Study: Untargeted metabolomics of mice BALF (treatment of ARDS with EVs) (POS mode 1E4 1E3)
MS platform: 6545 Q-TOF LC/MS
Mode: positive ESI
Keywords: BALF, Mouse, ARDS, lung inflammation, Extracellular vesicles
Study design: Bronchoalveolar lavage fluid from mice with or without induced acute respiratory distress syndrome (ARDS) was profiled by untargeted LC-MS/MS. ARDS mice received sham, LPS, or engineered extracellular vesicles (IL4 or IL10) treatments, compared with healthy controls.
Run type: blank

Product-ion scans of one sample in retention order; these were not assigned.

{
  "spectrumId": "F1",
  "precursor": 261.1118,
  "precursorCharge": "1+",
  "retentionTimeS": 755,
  "mz": [72.078, 164.077, 211.116, 74.058, 69.070, 97.099, 228.933, 214.216, 180.903, 242.919, 211.988, 196.863, 217.056, 201.865, 192.951, 196.935, 211.063, 228.962, 214.238],
  "height": [100, 58, 50, 43, 41, 36, 36, 34, 34, 34, 31, 25, 23, 20, 15, 10, 6, 5, 5]
}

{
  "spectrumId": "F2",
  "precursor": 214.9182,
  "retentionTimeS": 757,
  "mz": [214.918, 170.926, 182.964, 182.995, 182.939, 150.990, 155.004, 196.998, 172.060, 183.023, 182.905],
  "height": [100, 12, 8, 8, 7, 3, 3, 2, 2, 2, 1]
}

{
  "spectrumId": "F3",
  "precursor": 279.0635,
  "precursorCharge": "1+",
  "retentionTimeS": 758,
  "mz": [84.960, 220.935, 218.896, 214.916, 91.054, 159.079, 142.982, 216.925, 279.063, 229.036, 211.856, 228.956, 201.003, 189.022, 230.880, 242.932, 189.047, 197.892, 260.970, 247.042, 226.916, 157.901, 156.889, 260.943, 136.930, 212.024, 127.996, 215.046],
  "height": [100, 60, 44, 44, 38, 38, 36, 36, 32, 30, 29, 25, 24, 21, 19, 18, 15, 14, 13, 12, 11, 11, 9, 8, 8, 6, 5, 5]
}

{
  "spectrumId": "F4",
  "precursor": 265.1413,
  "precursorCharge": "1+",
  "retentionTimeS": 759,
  "mz": [265.142, 206.911, 201.006, 171.913, 200.967, 84.958, 120.991, 158.885, 169.009, 142.981, 90.900, 149.121, 149.094, 141.989, 177.087, 190.939, 215.946, 109.100, 233.979, 247.103, 152.998, 88.975, 200.924, 192.931, 201.882, 214.941, 178.941, 219.003],
  "height": [100, 45, 44, 33, 29, 26, 26, 22, 22, 20, 17, 16, 15, 15, 14, 14, 14, 14, 13, 12, 11, 11, 10, 10, 9, 9, 8, 7]
}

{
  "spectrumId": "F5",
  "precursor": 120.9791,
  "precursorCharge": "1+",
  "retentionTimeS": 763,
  "mz": [88.953, 59.006, 103.035, 75.002, 56.941, 88.979, 90.997, 89.014, 93.072, 84.960, 59.030, 70.977, 62.981, 102.966, 102.999, 102.943, 82.963, 90.939],
  "height": [100, 16, 14, 12, 12, 11, 8, 7, 7, 6, 5, 4, 4, 3, 3, 2, 2, 2]
}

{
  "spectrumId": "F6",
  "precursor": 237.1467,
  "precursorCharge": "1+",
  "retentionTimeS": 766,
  "mz": [237.145, 172.935, 190.946, 161.894, 218.967, 218.935, 144.979, 225.078, 187.003, 132.954, 190.962, 102.950, 192.940, 83.014, 127.007, 162.018, 142.980, 160.975, 147.119, 159.989, 204.984, 218.996, 192.999, 186.950, 75.045, 220.223, 191.006],
  "height": [100, 55, 41, 33, 31, 28, 27, 26, 23, 19, 16, 16, 16, 15, 13, 12, 12, 11, 9, 7, 7, 5, 3, 3, 2, 2, 1]
}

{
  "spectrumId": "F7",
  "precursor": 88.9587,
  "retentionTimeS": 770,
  "mz": [86.951, 65.977, 57.069, 87.012, 60.986, 60.949, 84.962, 74.934],
  "height": [100, 26, 25, 22, 12, 4, 3, 3]
}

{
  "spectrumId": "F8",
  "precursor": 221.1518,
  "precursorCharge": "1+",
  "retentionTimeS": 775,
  "mz": [221.151, 204.153, 188.929, 144.926, 89.027, 119.084, 156.958, 189.027, 188.913, 183.908, 116.930, 171.962, 144.991, 216.976, 127.008, 90.975, 202.959, 188.970, 84.959, 204.179, 170.998, 190.120, 142.999, 160.195, 189.999, 189.052],
  "height": [100, 88, 74, 72, 71, 58, 56, 54, 46, 39, 33, 32, 31, 19, 19, 18, 18, 17, 16, 16, 12, 12, 10, 9, 9, 6]
}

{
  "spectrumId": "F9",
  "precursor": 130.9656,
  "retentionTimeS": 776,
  "mz": [84.960, 130.965, 114.968, 98.933, 86.973, 115.060, 118.943, 99.041, 127.956, 99.011, 102.930, 98.952, 105.994],
  "height": [100, 29, 17, 14, 10, 8, 7, 7, 6, 4, 3, 3, 2]
}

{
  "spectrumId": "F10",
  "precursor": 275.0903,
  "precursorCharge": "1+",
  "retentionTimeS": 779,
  "mz": [225.925, 84.958, 183.966, 211.098, 229.952, 155.074, 192.933, 197.032, 140.915, 201.077, 125.096, 55.054, 226.895, 228.884, 224.910, 201.054, 189.127, 214.915, 178.964, 247.099, 224.947, 163.045, 240.159, 214.180, 210.993, 258.924, 196.937, 171.067],
  "height": [100, 98, 96, 77, 76, 76, 73, 73, 73, 71, 70, 65, 58, 57, 54, 43, 43, 38, 38, 38, 37, 33, 32, 28, 28, 26, 21, 20]
}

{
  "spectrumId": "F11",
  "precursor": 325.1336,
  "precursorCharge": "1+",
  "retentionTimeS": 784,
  "mz": [249.115, 293.104, 293.178, 275.074, 192.045, 193.053, 307.048, 169.109, 306.907, 274.910, 260.869, 249.864, 62.984, 262.001, 265.052, 221.077, 297.093, 205.123, 270.968, 234.948, 221.112, 153.086, 248.927, 251.088, 88.978, 267.086, 260.968, 307.084],
  "height": [100, 87, 57, 40, 30, 26, 26, 22, 22, 21, 19, 18, 18, 18, 17, 17, 17, 16, 16, 15, 15, 15, 15, 14, 14, 14, 14, 13]
}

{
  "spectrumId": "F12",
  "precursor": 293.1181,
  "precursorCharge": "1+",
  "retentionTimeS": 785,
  "mz": [88.977, 58.064, 201.048, 181.032, 163.076, 187.010, 81.068, 84.958, 162.066, 261.080, 123.081, 242.998, 229.034, 196.912, 136.110, 242.875, 242.917, 202.930, 246.992, 288.901, 119.015, 224.909, 254.886, 196.847, 242.946, 246.913, 193.024, 159.888],
  "height": [100, 81, 76, 65, 61, 59, 58, 54, 52, 50, 50, 50, 50, 50, 44, 42, 42, 40, 36, 33, 32, 26, 24, 24, 24, 24, 21, 21]
}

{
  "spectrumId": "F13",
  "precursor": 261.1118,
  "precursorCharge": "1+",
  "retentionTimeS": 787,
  "mz": [261.114, 84.960, 201.046, 210.948, 197.893, 164.946, 243.006, 80.950, 95.051, 242.919, 229.033, 208.933, 122.991, 202.914, 192.936, 242.936, 229.984, 223.885, 178.934, 127.005, 183.013, 197.910, 185.145, 198.078, 137.096, 109.960, 197.061, 226.152],
  "height": [100, 43, 31, 29, 26, 25, 24, 22, 19, 17, 17, 17, 15, 14, 13, 13, 12, 12, 12, 11, 10, 8, 8, 8, 8, 7, 6, 4]
}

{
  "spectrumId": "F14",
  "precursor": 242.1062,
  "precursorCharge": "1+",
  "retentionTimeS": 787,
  "mz": [84.960, 204.876, 192.936, 242.105, 210.182, 166.941, 224.009, 150.951, 141.130, 191.938, 166.091, 224.908, 70.978, 170.934, 198.112, 169.926, 190.940, 224.881, 206.912, 125.905, 88.977, 80.020, 165.049, 170.168, 207.140, 189.946, 197.081],
  "height": [100, 30, 21, 21, 19, 17, 16, 16, 15, 14, 14, 12, 11, 11, 9, 9, 8, 8, 7, 7, 7, 7, 6, 6, 5, 4, 3]
}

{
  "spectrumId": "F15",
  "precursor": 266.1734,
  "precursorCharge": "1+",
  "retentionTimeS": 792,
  "mz": [266.173, 215.934, 215.948, 210.010, 191.964, 83.019, 215.999],
  "height": [100, 28, 23, 16, 13, 5, 1]
}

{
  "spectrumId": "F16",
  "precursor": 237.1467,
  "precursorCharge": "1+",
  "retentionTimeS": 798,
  "mz": [163.038, 218.937, 190.942, 172.942, 84.961, 192.938, 219.183, 204.981, 179.140, 72.051, 186.984, 83.014, 191.965, 219.106, 146.936, 206.944, 145.101, 218.998, 123.115, 187.972, 205.130, 171.040, 205.015, 234.114, 160.977, 191.002, 128.969, 173.956],
  "height": [100, 84, 71, 65, 55, 49, 46, 44, 44, 36, 35, 33, 32, 32, 28, 28, 24, 22, 20, 20, 20, 17, 17, 16, 13, 12, 11, 11]
}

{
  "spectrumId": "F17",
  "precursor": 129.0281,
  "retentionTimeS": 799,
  "mz": [129.031, 100.931, 56.942, 109.025, 97.005, 84.959, 57.005],
  "height": [100, 18, 13, 10, 9, 2, 1]
}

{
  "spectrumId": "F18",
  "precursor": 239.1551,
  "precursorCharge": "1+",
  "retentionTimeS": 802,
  "mz": [178.933, 84.958, 105.033, 59.048, 239.157, 167.009, 160.949, 160.936, 164.043, 198.922, 69.068, 58.957, 161.940, 162.893, 174.949, 224.083, 198.943, 206.924, 178.996, 217.930, 201.990, 220.969, 195.923, 105.079, 84.982, 179.025, 105.096],
  "height": [100, 64, 53, 52, 45, 35, 34, 33, 31, 28, 28, 27, 27, 24, 21, 20, 17, 13, 13, 13, 10, 9, 5, 5, 3, 2, 2]
}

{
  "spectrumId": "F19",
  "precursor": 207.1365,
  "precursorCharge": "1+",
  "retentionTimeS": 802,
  "mz": [156.993, 130.948, 207.135, 100.993, 142.982, 174.966, 81.072, 103.027, 99.042, 160.939, 88.976, 126.968, 95.085, 167.937, 188.942, 158.936, 176.997, 170.956, 109.061, 189.187, 133.102, 103.056, 160.962, 130.985],
  "height": [100, 84, 76, 72, 71, 57, 53, 49, 43, 41, 35, 34, 33, 33, 30, 22, 21, 15, 13, 12, 11, 10, 5, 4]
}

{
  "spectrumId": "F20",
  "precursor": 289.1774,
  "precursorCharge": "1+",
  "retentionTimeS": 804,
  "mz": [289.177, 84.960, 218.999, 90.976, 58.961, 250.953, 171.942, 57.071, 225.899, 150.951, 238.855, 239.954, 208.170, 115.075, 238.927, 225.018, 257.105, 212.965, 258.919, 257.032, 226.180, 204.891, 243.056, 213.006, 242.984, 270.906, 189.233, 129.012],
  "height": [100, 61, 32, 26, 22, 21, 19, 17, 16, 15, 12, 12, 11, 10, 10, 9, 9, 9, 9, 8, 7, 6, 5, 5, 4, 4, 4, 2]
}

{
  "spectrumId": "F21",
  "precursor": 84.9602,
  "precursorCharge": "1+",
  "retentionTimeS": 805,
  "mz": [84.960, 56.965, 57.000],
  "height": [100, 27, 17]
}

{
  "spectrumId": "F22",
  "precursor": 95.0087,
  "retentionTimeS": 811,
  "mz": [95.010, 65.005, 76.998, 92.992, 81.962, 81.972],
  "height": [100, 28, 10, 8, 4, 1]
}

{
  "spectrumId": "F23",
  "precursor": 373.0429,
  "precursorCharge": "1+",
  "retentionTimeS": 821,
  "mz": [295.195, 185.013, 267.166, 56.966, 213.150, 269.044, 273.071, 309.049, 267.088, 194.889, 277.199, 190.910, 165.099, 276.899, 341.192, 259.078, 274.893, 226.018, 205.049, 281.135, 309.108, 285.093, 276.835, 166.942, 243.102, 159.120, 278.989, 174.956],
  "height": [100, 100, 91, 64, 60, 58, 55, 53, 52, 51, 50, 49, 48, 46, 45, 43, 43, 43, 40, 37, 36, 35, 34, 32, 31, 31, 29, 28]
}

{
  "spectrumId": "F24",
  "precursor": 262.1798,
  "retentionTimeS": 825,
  "mz": [262.179, 230.970, 245.046, 229.890, 239.108, 230.889, 198.938, 198.981, 244.966, 214.119, 246.047, 230.020, 227.036, 202.924, 213.022, 230.039, 244.258, 229.934],
  "height": [100, 16, 13, 9, 9, 6, 6, 5, 5, 5, 3, 3, 2, 2, 1, 1, 1, 1]
}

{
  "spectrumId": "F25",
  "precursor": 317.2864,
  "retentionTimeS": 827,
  "mz": [317.285, 307.936, 299.129, 286.134, 285.276, 285.101, 285.934, 211.200, 298.899, 285.035, 285.969, 228.075, 281.266, 299.997, 258.030, 267.142, 256.269, 261.065, 284.932, 163.036, 285.133, 286.335, 194.814, 299.673, 300.185, 299.030],
  "height": [100, 3, 3, 3, 2, 2, 2, 2, 2, 2, 2, 1, 1, 1, 1, 1, 1, 1, 1, 1, 1, 1, 1, 1, 1, 1]
}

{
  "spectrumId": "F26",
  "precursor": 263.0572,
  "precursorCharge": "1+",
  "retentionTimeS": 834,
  "mz": [84.960, 198.940, 57.034, 110.994, 109.101, 167.091, 205.949, 199.122, 230.911, 244.998, 95.085, 199.940, 162.943, 186.904, 263.056, 132.902, 215.942, 217.023, 122.082, 199.004, 247.014, 71.048, 182.965, 230.980, 181.090, 184.027, 88.111, 57.062],
  "height": [100, 93, 62, 43, 35, 32, 29, 26, 25, 23, 20, 18, 18, 14, 13, 13, 11, 11, 10, 10, 10, 9, 8, 7, 6, 4, 4, 3]
}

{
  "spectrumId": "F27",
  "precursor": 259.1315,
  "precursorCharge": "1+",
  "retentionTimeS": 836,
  "mz": [84.958, 197.028, 197.947, 167.017, 182.951, 64.977, 138.914, 194.910, 194.935, 195.067, 213.084, 213.962, 188.940, 240.919, 190.937, 180.941, 194.974, 208.030, 207.149, 215.059, 81.068, 198.915, 226.900, 194.863, 227.041, 167.042, 119.950, 195.790],
  "height": [100, 83, 65, 64, 63, 52, 43, 42, 41, 34, 29, 27, 26, 25, 21, 21, 21, 20, 17, 17, 16, 13, 12, 10, 7, 6, 6, 6]
}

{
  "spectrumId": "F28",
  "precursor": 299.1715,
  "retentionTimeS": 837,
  "mz": [266.959, 267.196, 284.130, 266.931, 57.071, 267.110, 282.193, 254.205, 281.203, 267.927, 281.247, 267.004, 253.937, 234.954, 195.099, 207.134, 252.988, 84.959, 267.959, 267.088, 261.203, 221.082, 254.223, 281.905],
  "height": [100, 84, 78, 60, 49, 47, 42, 37, 34, 33, 31, 25, 25, 22, 22, 20, 18, 18, 17, 15, 15, 12, 9, 9]
}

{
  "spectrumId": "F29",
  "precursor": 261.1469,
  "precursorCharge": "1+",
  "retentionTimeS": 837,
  "mz": [183.017, 137.071, 183.067, 155.032, 138.092, 119.086, 128.965, 167.048, 217.093, 199.973, 178.968, 229.041, 229.230, 243.055, 226.032, 229.017, 93.040, 141.121],
  "height": [100, 83, 79, 68, 57, 53, 51, 45, 44, 42, 37, 30, 27, 25, 16, 15, 15, 14]
}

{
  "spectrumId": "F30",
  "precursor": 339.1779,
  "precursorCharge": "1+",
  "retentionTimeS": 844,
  "mz": [339.180, 293.179, 307.188, 289.130, 80.024, 259.937, 59.030, 174.011, 275.022, 263.182, 263.060, 57.032, 320.946, 292.903, 246.987, 243.920, 275.132, 259.205, 191.016, 321.209, 183.099, 293.123, 251.024, 57.068, 256.921, 86.097, 62.978, 294.182],
  "height": [100, 24, 14, 13, 10, 10, 9, 8, 7, 7, 6, 6, 5, 5, 5, 5, 4, 4, 4, 4, 4, 4, 4, 4, 3, 3, 3, 2]
}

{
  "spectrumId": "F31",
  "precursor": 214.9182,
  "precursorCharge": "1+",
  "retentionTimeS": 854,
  "mz": [140.916, 95.085, 169.159, 133.067, 84.960, 83.090, 138.973, 214.916, 88.978, 213.087, 136.927, 108.962, 196.946, 182.967, 126.932, 136.971, 150.962, 162.133, 197.161, 127.115, 197.064, 132.902, 141.097, 118.965, 146.918, 197.190, 197.236, 169.190],
  "height": [100, 48, 44, 32, 31, 30, 28, 24, 23, 22, 20, 18, 17, 17, 17, 15, 14, 14, 11, 11, 8, 8, 7, 6, 6, 6, 5, 4]
}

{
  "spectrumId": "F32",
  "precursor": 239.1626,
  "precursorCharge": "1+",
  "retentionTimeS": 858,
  "mz": [239.162, 105.034, 192.962, 207.088, 85.100, 179.178, 121.104, 154.957, 105.067, 88.902],
  "height": [100, 85, 31, 20, 14, 6, 6, 4, 3, 3]
}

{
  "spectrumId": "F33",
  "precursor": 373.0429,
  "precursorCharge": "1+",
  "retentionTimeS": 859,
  "mz": [267.162, 295.198, 86.099, 87.025, 95.086, 267.132, 70.073, 289.974, 277.198, 163.143, 198.943, 139.073, 75.042, 257.120, 193.154, 267.010, 265.147, 281.140, 371.221, 115.037, 123.040, 373.040, 259.020, 213.163, 60.077, 261.110, 225.090, 341.113],
  "height": [100, 63, 37, 34, 33, 33, 33, 30, 29, 26, 26, 25, 24, 24, 23, 21, 21, 21, 20, 20, 19, 18, 17, 17, 16, 16, 15, 15]
}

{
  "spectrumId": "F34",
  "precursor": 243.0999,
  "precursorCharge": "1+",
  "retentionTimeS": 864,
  "mz": [166.941, 192.936, 193.924, 95.087, 84.960, 166.874, 226.079, 69.068, 174.962, 119.053, 153.025, 193.956, 166.982, 196.939, 193.985, 95.123],
  "height": [100, 93, 69, 64, 51, 50, 47, 43, 28, 21, 15, 7, 6, 5, 4, 3]
}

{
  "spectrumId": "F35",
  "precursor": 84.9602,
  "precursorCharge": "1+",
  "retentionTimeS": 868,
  "mz": [84.960, 53.966, 56.964],
  "height": [100, 13, 11]
}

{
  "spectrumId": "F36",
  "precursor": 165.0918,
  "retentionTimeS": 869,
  "mz": [165.091, 132.958, 123.044, 88.968, 133.033, 132.903, 101.006, 109.028, 86.954, 89.057],
  "height": [100, 93, 23, 20, 13, 12, 7, 6, 5, 5]
}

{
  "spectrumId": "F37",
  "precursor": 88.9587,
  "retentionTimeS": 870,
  "mz": [65.979, 86.951, 56.941, 59.030, 80.002, 66.014],
  "height": [100, 70, 57, 49, 22, 6]
}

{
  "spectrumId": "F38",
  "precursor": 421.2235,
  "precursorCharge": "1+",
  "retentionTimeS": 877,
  "mz": [341.267, 375.155, 135.115, 342.268, 58.961, 343.164, 389.180, 235.169, 283.023, 342.961],
  "height": [100, 4, 4, 4, 3, 3, 3, 3, 2, 2]
}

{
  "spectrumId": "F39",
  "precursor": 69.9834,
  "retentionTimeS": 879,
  "mz": [70.071, 69.980],
  "height": [100, 17]
}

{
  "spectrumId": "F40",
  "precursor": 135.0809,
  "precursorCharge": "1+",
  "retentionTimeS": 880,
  "mz": [70.980, 84.961, 103.008, 91.054, 135.082, 116.929, 59.015, 88.954, 102.933, 73.043, 80.973, 59.030, 107.086, 58.940, 79.052, 85.992, 85.943, 87.042, 66.985, 72.985, 105.067, 117.051, 75.016, 77.036, 75.063, 68.978, 106.962, 91.967],
  "height": [100, 34, 19, 18, 16, 14, 11, 10, 10, 9, 9, 8, 7, 7, 7, 6, 6, 6, 6, 5, 5, 5, 5, 5, 4, 3, 3, 3]
}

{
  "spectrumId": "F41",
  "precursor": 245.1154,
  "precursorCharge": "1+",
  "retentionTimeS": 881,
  "mz": [136.119, 199.046, 226.903, 84.959, 197.027, 183.009, 216.986, 153.112, 199.110, 136.141, 197.130, 200.102, 197.149, 136.183],
  "height": [100, 85, 60, 54, 38, 33, 31, 30, 28, 21, 20, 19, 6, 6]
}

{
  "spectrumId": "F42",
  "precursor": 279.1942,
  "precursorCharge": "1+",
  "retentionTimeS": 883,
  "mz": [279.193, 149.024, 81.069, 219.998, 170.929, 205.059, 215.918, 221.112, 165.128, 227.943, 167.084, 140.912, 160.988, 80.946, 107.049, 223.070, 185.047, 195.077, 189.028, 261.184, 71.087, 244.020, 221.019, 277.074, 232.975, 88.977, 247.917, 107.064],
  "height": [100, 69, 37, 36, 34, 28, 27, 25, 23, 23, 23, 23, 22, 21, 21, 19, 17, 15, 15, 14, 13, 12, 11, 10, 9, 6, 6, 6]
}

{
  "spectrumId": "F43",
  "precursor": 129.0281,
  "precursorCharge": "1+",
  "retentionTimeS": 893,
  "mz": [97.004, 68.982, 84.959, 76.998, 83.008, 109.024, 79.015, 56.941, 98.935, 96.894, 73.066, 115.011, 95.010, 69.068, 83.059, 100.953, 97.041],
  "height": [100, 31, 22, 20, 18, 18, 9, 8, 8, 7, 6, 5, 4, 4, 4, 2, 2]
}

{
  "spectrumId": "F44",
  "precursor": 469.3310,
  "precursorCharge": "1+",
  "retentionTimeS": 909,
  "mz": [469.329, 393.873, 227.107, 295.191, 422.955, 329.171, 367.138, 79.057, 434.251, 381.189, 218.007, 306.025, 432.193, 128.049, 124.082, 177.107, 195.126, 389.996, 410.888, 57.071, 437.211, 392.854, 438.282, 354.826, 352.898, 387.295, 413.694, 437.360],
  "height": [100, 11, 9, 8, 8, 8, 8, 7, 7, 6, 6, 6, 6, 6, 6, 5, 5, 4, 4, 4, 4, 4, 4, 4, 4, 3, 3, 3]
}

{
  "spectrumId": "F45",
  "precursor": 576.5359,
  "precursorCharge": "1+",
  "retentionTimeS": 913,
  "mz": [213.111, 560.308, 507.084, 89.060, 71.050, 403.141, 410.183, 89.050, 135.083, 505.935, 137.130, 352.133, 553.722, 123.120, 87.979, 545.071, 505.350, 420.267, 454.882, 496.776, 558.214, 257.120, 399.044, 297.128, 379.207, 476.312, 291.085, 479.335],
  "height": [100, 74, 70, 67, 65, 63, 57, 56, 50, 44, 42, 42, 39, 37, 35, 34, 33, 33, 31, 31, 30, 30, 29, 29, 28, 27, 25, 23]
}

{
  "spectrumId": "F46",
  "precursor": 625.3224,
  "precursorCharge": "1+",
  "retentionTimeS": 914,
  "mz": [625.322, 437.211, 211.094, 464.744, 512.945, 227.132, 413.272, 146.981, 249.112, 232.134, 265.124, 272.141, 81.071, 260.177, 327.212, 438.221, 527.792, 562.429, 425.138, 156.988, 420.253, 243.158, 421.085, 560.435, 369.388, 505.023, 307.162, 384.247],
  "height": [100, 13, 10, 5, 5, 5, 4, 3, 3, 3, 3, 3, 2, 2, 2, 2, 2, 2, 2, 2, 1, 1, 1, 1, 1, 1, 1, 1]
}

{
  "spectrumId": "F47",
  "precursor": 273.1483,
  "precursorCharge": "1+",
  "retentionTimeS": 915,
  "mz": [69.069, 273.152, 161.024, 107.074, 210.115, 213.030, 198.836, 84.087, 210.145, 145.019, 107.098, 69.091, 161.094],
  "height": [100, 79, 63, 48, 45, 24, 18, 15, 5, 4, 4, 3, 2]
}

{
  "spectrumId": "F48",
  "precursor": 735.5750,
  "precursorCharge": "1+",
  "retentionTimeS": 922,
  "mz": [184.074, 735.572, 185.078],
  "height": [100, 13, 13]
}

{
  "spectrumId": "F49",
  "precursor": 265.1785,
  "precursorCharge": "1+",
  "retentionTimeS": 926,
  "mz": [265.178, 59.012, 84.961, 146.962, 188.923, 151.112, 147.121, 189.142, 181.156, 93.072, 190.967, 167.113, 200.934, 146.983, 170.930, 59.035],
  "height": [100, 67, 46, 39, 32, 31, 24, 24, 18, 15, 14, 11, 10, 7, 6, 5]
}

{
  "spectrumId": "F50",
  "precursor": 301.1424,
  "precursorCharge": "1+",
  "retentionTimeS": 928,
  "mz": [301.146, 251.150, 171.004, 186.129, 189.015, 201.057, 173.132, 136.121, 197.083, 283.194, 165.875, 250.940, 255.169, 218.910, 110.104, 251.260, 256.097, 255.897, 251.197],
  "height": [100, 83, 64, 62, 60, 57, 34, 31, 24, 21, 20, 16, 12, 12, 9, 9, 9, 9, 3]
}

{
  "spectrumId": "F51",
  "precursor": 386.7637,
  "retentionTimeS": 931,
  "mz": [386.765, 295.192, 296.199, 258.158, 355.155, 100.111, 135.079],
  "height": [100, 2, 2, 1, 1, 1, 1]
}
